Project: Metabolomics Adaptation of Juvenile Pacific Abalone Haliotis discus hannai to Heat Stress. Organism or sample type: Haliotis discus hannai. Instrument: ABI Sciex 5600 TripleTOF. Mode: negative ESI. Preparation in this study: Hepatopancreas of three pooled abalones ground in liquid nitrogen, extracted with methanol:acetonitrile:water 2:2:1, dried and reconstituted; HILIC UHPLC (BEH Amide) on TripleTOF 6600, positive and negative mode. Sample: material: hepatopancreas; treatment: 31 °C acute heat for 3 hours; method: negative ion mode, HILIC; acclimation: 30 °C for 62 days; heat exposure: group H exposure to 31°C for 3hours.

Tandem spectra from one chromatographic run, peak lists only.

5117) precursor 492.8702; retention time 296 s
451.3369:16 433.3148:4 392.8740:4 350.8514:8 296.9052:8 294.8964:39 270.8549:8 252.8897:29 167.0690:3 160.9448:3 158.9897:8 158.0961:3 156.9902:100 155.0365:3 150.0278:3 141.0169:3 124.0012:3 122.9752:3 114.9764:3 108.0061:3 60.9962:3 59.0140:60

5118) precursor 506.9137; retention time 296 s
296.9052:33 285.9589:29 272.0728:29 260.1346:29 257.1131:29 252.8920:33 245.0823:29 239.0891:29 238.0819:29 229.0980:29 221.0656:29 219.0435:29 216.1021:29 176.8011:29 168.0367:29 156.9902:100 156.0285:29 155.0453:29 125.0440:29 123.0531:29 116.9619:33 59.0183:33

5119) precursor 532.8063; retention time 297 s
507.1410:17 434.8138:35 432.8147:17 408.7666:17 390.7960:35 378.7747:17 376.7672:17 336.8326:70 334.8342:70 292.8295:35 238.8653:35 236.8605:100 200.0483:17 159.1013:15 156.9884:52 154.0565:15 145.0674:15 141.0169:15 132.9437:15 124.0090:35 114.9809:17 59.0150:35

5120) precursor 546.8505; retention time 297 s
512.6816:50 490.1675:25 487.1635:75 392.8629:25 364.9841:50 350.8830:25 294.9109:25 253.1848:21 252.8875:100 226.1214:21 209.1068:21 200.0681:21 183.0801:21 160.9520:21 158.9773:21 156.9902:100 149.9882:21 130.0655:21 129.0626:21 116.9574:50 114.9794:25 59.0172:25

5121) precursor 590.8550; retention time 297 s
487.1294:6 448.8414:18 433.0779:6 430.8202:6 394.8653:12 392.8740:49 350.8698:100 349.7914:6 296.8931:18 294.9036:34 257.1131:5 252.8897:12 198.9585:5 160.9591:5 158.9915:6 156.9902:60 144.0671:5 141.0185:5 128.0365:5 61.9880:5 60.9940:5 59.0161:12

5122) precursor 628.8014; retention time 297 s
531.1346:15 432.8176:59 424.7918:15 392.8740:15 350.8619:45 334.8342:100 326.8262:13 304.0474:13 296.8859:15 294.9036:13 278.9351:13 252.8852:15 236.8714:15 218.9644:13 160.9555:15 158.9844:13 156.9937:15 116.9574:30 108.9810:13 74.9725:13 72.9698:13 61.9957:13

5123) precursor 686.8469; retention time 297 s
529.0929:5 491.0671:4 490.8491:28 489.1662:4 488.3149:4 479.7231:4 434.8197:5 432.8147:5 398.0103:4 394.8709:4 393.0913:4 392.8851:100 391.6605:4 334.8419:5 315.0146:4 294.9036:19 196.9260:4 196.0219:4 156.9902:14 114.9764:4 87.0053:4 72.9734:4

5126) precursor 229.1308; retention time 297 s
167.1233:10 149.0275:5 143.0802:5 126.0596:5 125.0722:5 108.0440:5 102.0543:100 98.0233:10 96.0410:4 95.0273:4 92.9930:4 84.9918:4 84.0512:5 83.0506:15 82.0330:4 72.0448:5 64.0101:4 61.9879:10 60.9951:4 59.0150:10 58.0356:4 41.9989:10

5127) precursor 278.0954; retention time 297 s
218.0233:33 217.0346:67 214.1315:33 191.0541:33 189.0219:33 180.0634:67 170.0885:33 163.0392:100 124.0011:33 108.0440:33 106.9803:67 98.0261:33 94.9794:67 80.9598:33 79.9564:100 75.0066:29 74.0264:29 72.0102:33 70.9812:29 61.9902:29 47.0146:29 41.9989:29

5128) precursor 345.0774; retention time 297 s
278.0883:6 271.1809:6 220.8858:23 209.0173:23 163.0410:5 148.0427:5 147.0816:5 145.0960:5 144.9776:5 141.0935:5 135.0322:100 125.0377:5 124.0042:6 110.9867:42 100.9655:5 92.0266:5 88.0399:5 78.9593:18 72.9902:5 65.0147:5 59.0193:5 45.0006:12

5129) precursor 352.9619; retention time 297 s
156.9901:15 59.0139:100

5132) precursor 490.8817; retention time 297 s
393.1997:2 366.8467:2 294.9106:22 280.0438:2 238.8586:7 236.8582:7 196.9338:2 184.0224:2 161.1980:2 159.1686:2 158.9878:2 156.9918:100 141.0151:2 136.0073:2 116.9603:2 72.9938:2 68.9991:2 64.9637:2 60.9984:2 59.9514:2 59.0139:61 42.0017:2

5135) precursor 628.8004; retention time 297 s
504.7509:7 432.8173:27 430.7177:7 424.7886:7 369.8351:6 334.8391:100 310.9991:6 273.1260:6 236.9945:6 236.8625:14 160.9501:14 158.9754:7 156.9936:7 145.0994:6 141.0201:6 136.0695:6 116.9664:7 114.9899:6 78.9218:6 72.9662:7 60.9907:6 59.0139:7

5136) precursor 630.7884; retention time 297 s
488.7805:41 434.8135:27 432.8143:100 390.7985:80 372.8030:14 336.9743:14 336.8246:68 334.8314:84 292.8316:14 238.8630:14 236.8604:27 178.9789:12 156.9883:54 152.9959:12 142.9710:12 141.0134:14 117.9548:12 116.9618:27 114.9808:12 112.9839:12 60.9896:12 59.0139:27

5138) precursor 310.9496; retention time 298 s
274.8753:2 156.9901:4 114.0515:2 59.0150:100

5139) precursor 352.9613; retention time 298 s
156.9936:11 59.0139:100

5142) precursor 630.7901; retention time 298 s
488.7805:34 434.8164:25 432.8173:42 408.7748:17 390.8013:60 374.7673:8 370.7924:8 336.8324:42 334.8288:100 292.8316:8 238.9890:8 238.8521:8 236.8560:8 161.9572:7 160.9447:8 158.9984:7 156.9883:25 141.0134:8 116.9618:8 114.9823:8 60.9929:8 59.0161:8

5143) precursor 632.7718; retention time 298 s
570.7230:19 490.7522:19 472.7490:100 464.7259:19 434.8076:19 432.8173:28 392.8041:28 376.8951:37 374.7701:70 338.9351:46 336.8350:52 334.8237:9 294.9637:9 278.9372:9 254.9677:9 238.9781:9 238.8652:9 236.8539:9 158.9878:9 156.9901:37 141.0184:28 60.9918:9

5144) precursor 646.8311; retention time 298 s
448.8203:8 394.8762:25 392.8709:17 352.9469:17 350.8748:8 317.9569:7 310.9396:17 297.0188:7 296.9001:8 294.9010:7 290.9757:7 274.0092:7 271.7621:7 261.9554:7 254.9721:17 252.8806:7 251.0269:7 158.9665:8 156.9918:100 116.9557:17 114.9778:17 59.0161:17

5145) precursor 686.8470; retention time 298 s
490.8518:15 432.8085:3 392.8793:100 294.9010:16 254.9699:3 158.9719:3 156.9918:12

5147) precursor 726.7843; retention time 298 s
628.7753:17 548.8198:9 530.7974:35 504.7603:9 490.8425:9 450.8560:17 432.8114:100 430.7411:9 396.8754:17 394.8706:9 392.8876:9 368.8304:9 334.8391:43 158.9701:9 156.9971:17 124.0089:7 116.9573:9 115.9836:7 114.9869:9 81.0470:7 60.9973:7 59.0171:17

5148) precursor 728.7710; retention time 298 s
586.7609:27 568.6669:13 532.7775:27 530.7942:40 488.7805:100 434.8223:40 432.8085:67 390.8152:27 370.8140:13 336.8376:13 334.8468:27 279.1297:12 266.0930:12 162.9620:12 160.9518:12 158.9648:13 156.9918:40 124.0058:12 116.9649:27 114.9839:12 60.9962:12 59.0150:27

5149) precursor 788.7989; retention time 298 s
646.7967:26 628.7718:39 590.8358:12 588.8426:8 548.8231:79 546.8233:16 530.7877:100 494.8546:8 492.8683:16 490.8487:16 488.7898:8 450.8351:27 448.8470:12 434.8281:8 432.8143:60 394.8734:12 392.8904:8 350.8695:8 334.8340:12 158.9878:4 156.9936:16 59.0161:8

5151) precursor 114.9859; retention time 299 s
59.0150:100

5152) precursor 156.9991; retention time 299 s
59.0150:100

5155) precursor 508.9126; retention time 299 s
236.8646:15 234.0397:15 224.1054:15 222.9855:15 214.9424:18 213.0306:15 206.0412:15 200.0500:15 197.0777:15 178.8867:15 160.1114:15 158.9913:53 156.9935:100 154.0475:15 142.0516:15 131.0513:15 114.9778:15 114.0559:18 100.0426:15 95.9762:15 72.9638:15 59.0182:36

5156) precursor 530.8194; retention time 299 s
471.2771:4 432.7937:4 406.7853:4 376.7749:9 370.8409:4 334.8312:62 272.8449:4 236.9814:4 236.8559:100 176.9709:4 160.9732:4 158.9700:4 156.9935:4 155.0608:4 134.9391:4 132.9371:4 116.9527:4 114.0589:4 98.9520:4 89.0395:4 60.9939:4 59.0171:4

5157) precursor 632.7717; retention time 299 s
472.7457:100 434.8074:24 432.7937:8 392.9348:8 392.7928:24 390.7900:8 376.9031:32 374.7808:58 352.9362:16 338.9297:24 336.8322:24 334.8389:24 294.9684:16 278.9277:24 254.9630:8 238.9954:16 236.8646:16 196.9771:16 156.9988:16 141.0184:16 114.9883:8 59.0160:8

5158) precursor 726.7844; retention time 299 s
633.2017:7 628.7574:7 602.7170:7 530.7745:29 490.7614:7 474.8716:7 472.7518:14 470.7952:7 432.8112:100 430.7379:14 392.8150:7 370.8355:7 336.8297:7 334.8415:36 236.8646:7 158.9718:14 157.8875:6 156.9917:22 117.9655:6 116.9572:6 114.9778:14 59.0150:14

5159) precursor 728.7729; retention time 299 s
726.6465:16 628.7609:16 604.7059:16 586.7878:33 532.7869:65 530.7939:33 488.7802:100 468.7971:16 434.8191:65 432.8112:81 390.8094:33 376.8785:16 337.0128:16 336.8271:33 334.8441:49 160.9464:16 158.9682:14 156.9917:33 118.9581:14 116.9648:16 114.9808:14 99.0136:14

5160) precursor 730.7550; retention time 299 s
588.7401:21 570.7194:100 532.7902:31 508.7144:10 490.7738:31 488.7834:31 474.8839:31 472.7487:52 436.9110:52 434.8103:52 432.8083:31 392.8039:10 390.8039:21 376.8949:42 374.7644:31 338.9349:21 336.8322:21 334.8312:10 278.9301:10 160.9500:10 158.9718:21 156.9900:21

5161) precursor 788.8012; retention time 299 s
726.7563:5 691.3667:5 646.8179:7 628.7645:34 592.8355:9 590.8218:9 548.8229:40 546.8231:12 530.7939:100 529.8295:5 492.8525:12 490.8454:12 450.8438:9 448.8528:5 432.8200:40 394.8816:12 392.8791:9 352.8728:5 334.8286:5 236.8602:2 156.9917:7 59.0150:2

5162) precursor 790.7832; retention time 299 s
684.7352:19 648.7886:8 646.7964:8 630.7746:40 628.7538:15 592.8287:8 586.7640:100 550.8231:15 548.8229:19 532.7869:52 530.7842:48 492.8463:8 488.7771:32 452.8333:8 450.8379:11 434.8074:11 432.8054:11 396.8668:8 394.8956:8 334.8286:11 158.9860:8 156.9882:25

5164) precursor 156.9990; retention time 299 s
59.0160:100

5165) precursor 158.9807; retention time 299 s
60.9928:15 59.0139:100

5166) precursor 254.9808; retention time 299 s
59.0139:100

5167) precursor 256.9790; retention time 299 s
114.9793:6 60.9939:8 59.0139:100

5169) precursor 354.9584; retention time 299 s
156.9900:23 114.9793:15 60.9928:3 59.0139:100

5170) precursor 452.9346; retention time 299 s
156.9900:100 114.9793:5 59.0139:33

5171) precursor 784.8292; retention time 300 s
686.8218:7 598.6494:4 588.8287:61 586.7708:4 546.8296:4 532.7772:4 490.8610:100 488.7771:4 453.2999:4 392.8735:68 391.6767:4 294.9081:11 257.1578:3 158.9913:4 156.9917:82 142.9726:3 119.0332:3 117.9685:3 114.9793:4 61.9857:3 60.0156:3 59.0139:29

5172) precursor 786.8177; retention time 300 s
644.8036:19 590.8253:22 588.8321:15 546.8198:100 492.8525:40 490.8547:58 448.8439:40 394.8732:24 392.8791:52 350.8746:7 294.9033:7 252.8894:4 156.9882:9 59.0128:5

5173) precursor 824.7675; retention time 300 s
726.7563:11 644.8215:11 628.7715:56 622.7601:5 590.8526:11 588.8287:5 546.8296:22 530.7874:100 492.8650:27 490.8547:16 448.8349:11 432.8171:22 394.8844:11 392.8763:16 350.8773:5 334.8312:5 158.9647:5 156.9917:22 117.9548:5 114.9778:5 61.9890:11 59.0128:5

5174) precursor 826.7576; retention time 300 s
728.7505:7 726.7488:7 704.6882:7 702.6602:7 684.7205:27 666.7151:7 630.7640:43 628.7679:20 606.7050:7 604.6990:14 586.7504:100 532.7837:46 530.7939:34 488.7647:20 434.7957:14 432.8141:20 334.8466:7 160.9482:7 158.9700:7 156.9953:34 114.9763:7 59.0171:7

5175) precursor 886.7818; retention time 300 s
824.7031:5 744.7709:15 742.7933:3 726.7336:35 690.8236:3 688.8083:8 646.7821:49 644.8036:17 628.7609:100 592.8355:7 590.8321:12 588.8355:5 548.8130:30 547.8258:5 546.8263:12 530.7906:20 492.8494:7 490.8734:3 450.8468:3 448.8409:7 432.8200:5 156.9917:8

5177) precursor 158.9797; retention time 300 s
60.9950:15 59.0160:100

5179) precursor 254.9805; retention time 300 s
59.0138:100

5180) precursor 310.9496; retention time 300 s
156.9951:2 59.0128:100

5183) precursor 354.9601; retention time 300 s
156.9899:16 114.9792:16 60.9939:4 59.0138:100

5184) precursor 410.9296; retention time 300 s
311.1747:3 310.9789:3 213.0407:3 196.9493:3 196.0589:3 174.9705:3 158.9841:6 156.9899:33 134.0492:3 128.9985:3 116.9753:3 114.9822:12 114.0543:3 112.0551:3 101.0289:3 75.0126:3 72.9913:3 60.9928:6 60.0167:3 59.0138:100

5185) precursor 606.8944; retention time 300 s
572.7317:40 570.7089:20 348.8163:20 254.9696:40 253.0971:17 214.0099:17 212.0327:17 198.9284:17 179.9651:17 172.9594:17 160.9499:40 160.0134:17 158.9929:20 156.9916:100 154.9120:17 119.0224:17 116.9602:60 114.9837:17 94.9751:17 72.9661:20 60.9939:40 59.0192:40

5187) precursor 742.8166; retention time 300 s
710.6578:10 572.6846:10 548.8126:10 546.8259:31 530.7838:31 494.8289:10 490.8481:31 450.8554:21 448.8435:100 432.8167:41 396.8721:31 394.8785:41 392.8788:69 352.8752:10 350.8744:31 334.8387:21 294.8982:21 252.8847:10 158.9663:10 156.9863:51 114.9792:9 59.0182:10

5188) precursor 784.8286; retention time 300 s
589.0363:4 588.8248:47 546.8127:6 490.8575:100 448.8257:6 392.8788:74 294.9030:7 157.9898:4 156.9916:7

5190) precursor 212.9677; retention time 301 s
59.0149:100

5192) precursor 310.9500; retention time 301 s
156.9899:2 59.0128:100

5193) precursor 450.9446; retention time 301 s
156.9899:100 59.0138:63

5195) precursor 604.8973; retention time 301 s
481.1729:8 390.8952:4 364.8571:4 310.9417:4 310.7881:4 305.1112:8 254.9628:12 249.0955:4 229.0827:8 212.9607:4 212.0388:4 207.0570:8 175.0281:12 160.9552:4 156.9863:100 116.9769:4 114.9837:8 113.0241:12 85.0267:4 72.9889:4 60.9939:8 59.0149:8

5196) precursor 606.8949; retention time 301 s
574.7042:18 570.7089:18 392.8788:18 312.9174:15 311.9337:15 310.9293:18 305.1136:15 256.9706:18 254.9696:36 250.9732:15 237.0201:15 213.0386:15 180.0217:15 170.9673:15 160.9445:36 158.9965:53 156.9934:100 124.0103:15 116.9617:18 114.9807:36 60.9917:36 59.0160:18

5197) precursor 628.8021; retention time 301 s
569.6786:4 555.0987:4 530.8032:4 504.7534:4 432.8167:58 374.7886:4 370.8217:4 334.8361:100 299.9270:3 290.8794:3 278.9228:3 272.8517:4 236.9877:3 236.8600:12 160.9552:8 156.9987:4 116.9571:8 114.9792:4 98.9506:3 82.0266:3 60.9906:4 59.0192:4

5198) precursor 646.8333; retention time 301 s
394.8841:3 352.9464:14 350.8533:3 254.9673:17 156.9881:100 59.0138:5

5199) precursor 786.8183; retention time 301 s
686.8176:3 644.7924:13 590.8316:13 588.8248:20 546.8259:100 492.8490:33 491.8543:3 490.8512:60 448.8495:41 394.8785:14 392.8816:50 352.9438:4 350.8665:16 294.9006:5 254.9673:4 156.9863:11 59.0117:4

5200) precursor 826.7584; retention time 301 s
684.7310:48 644.8103:19 630.7670:58 628.7816:29 590.8282:19 586.7567:100 546.8193:71 532.7897:78 530.7740:69 492.8521:38 490.8699:48 488.7830:38 448.8376:29 434.8159:19 432.8167:48 392.8816:48 390.7952:19 359.1247:19 350.8691:29 156.9951:19 114.9777:19 59.0149:19

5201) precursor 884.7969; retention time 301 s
742.7621:19 688.8115:12 686.7992:9 644.7960:100 590.8282:40 588.8316:36 586.7567:3 546.8193:50 530.7935:3 492.8615:10 490.8481:24 448.8405:11 394.8841:3 392.8704:8 294.9006:3 156.9916:6

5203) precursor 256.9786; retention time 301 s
114.9822:10 60.9939:11 59.0149:100
